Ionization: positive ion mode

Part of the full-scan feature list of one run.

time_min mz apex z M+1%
17.28 508.453 4.1e1 - -
17.28 573.461 3.5e1 - -
17.28 641.511 3.2e1 - -
17.28 494.432 2.8e1 - -
17.28 537.868 2.3e1 - -
17.28 566.848 2.3e1 - -
17.28 103.960 1.7e1 - -
17.28 658.572 7.3e1 - -
17.28 443.304 6.0e1 - -
17.28 628.524 5.4e1 - -
17.28 510.458 5.1e1 - -
17.28 657.555 4.9e1 - -
17.28 520.445 4.7e1 - -
17.28 684.568 4.4e1 - -
17.28 736.641 3.5e1 - -
17.28 102.132 3.3e1 - -
17.28 575.363 2.0e1 - -
17.29 616.531 7.6e1 - -
17.29 607.549 7.4e1 - -
17.29 631.527 6.0e1 - -
17.29 642.531 5.4e1 - -
17.29 601.487 4.7e1 - -
17.29 525.480 3.5e1 - -
17.29 528.505 3.3e1 - -
17.29 509.438 2.4e1 - -
17.30 339.331 3.2e1 - -
17.30 535.451 3.0e1 - -
17.30 215.123 2.5e1 - -
17.30 778.645 1.1e1 - -
17.31 631.547 5.7e1 - -
17.31 567.522 5.6e1 - -
17.31 565.498 5.2e1 - -
17.31 601.502 4.0e1 - -
17.31 558.446 3.6e1 - -
17.31 484.449 3.3e1 - -
17.31 507.429 2.9e1 - -
17.31 573.454 2.9e1 - -
17.31 532.436 2.6e1 - -
17.31 782.658 2.0e1 - -
17.31 530.788 1.8e1 - -
17.31 741.792 1.5e1 - -
17.31 315.157 1.3e1 - -
17.32 537.464 4.2e1 - -
17.33 158.963 7.5e1 - -
17.33 603.502 6.8e1 - -
17.33 609.562 6.7e1 - -
17.33 649.585 6.2e1 - -
17.33 144.984 6.2e1 - -
17.33 548.476 5.8e1 - -
17.33 686.454 5.1e1 - -
17.33 462.372 1.2e1 - -
17.33 538.484 7.1e1 - -
17.33 593.535 6.6e1 - -
17.33 430.885 5.7e1 - -
17.33 575.483 5.5e1 - -
17.33 939.526 4.8e1 - -
17.33 442.280 3.3e1 - -
17.33 745.567 2.0e1 - -
17.34 617.519 7.2e1 - -
17.34 554.522 7.2e1 - -
17.34 525.471 3.6e1 - -
17.34 401.915 3.0e1 - -
17.34 500.471 2.0e1 - -
17.34 217.097 2.0e1 - -
17.34 701.463 1.8e1 - -
17.34 440.917 1.5e1 - -
17.35 688.602 7.3e1 - -
17.35 647.564 6.6e1 - -
17.35 718.636 5.5e1 - -
17.35 643.534 5.1e1 - -
17.35 413.239 4.2e1 - -
17.36 562.484 7.3e1 - -
17.36 656.562 5.7e1 - -
17.36 696.612 5.5e1 - -
17.36 617.527 5.4e1 - -
17.36 746.652 4.4e1 - -
17.36 469.898 3.6e1 - -
17.37 690.619 7.6e1 - -
17.37 538.491 6.6e1 - -
17.37 588.498 6.5e1 - -
17.37 615.508 5.3e1 - -
17.37 572.472 3.8e1 - -
17.37 455.291 3.3e1 - -
17.37 784.659 2.2e1 - -
17.38 635.573 7.2e1 - -
17.38 674.606 6.8e1 - -
17.38 129.992 5.0e1 - -
17.38 555.524 3.5e1 - -
17.38 506.424 2.8e1 - -
17.38 523.462 2.7e1 - -
17.38 102.097 1.9e1 - -
17.38 365.870 1.7e1 - -
17.39 536.474 6.5e1 - -
17.39 677.608 6.2e1 - -
17.39 657.549 4.9e1 - -
17.39 546.466 4.3e1 - -
17.39 498.470 3.2e1 - -
17.39 518.428 2.7e1 - -
17.39 887.581 1.5e1 - -
17.39 712.602 4.3e1 - -
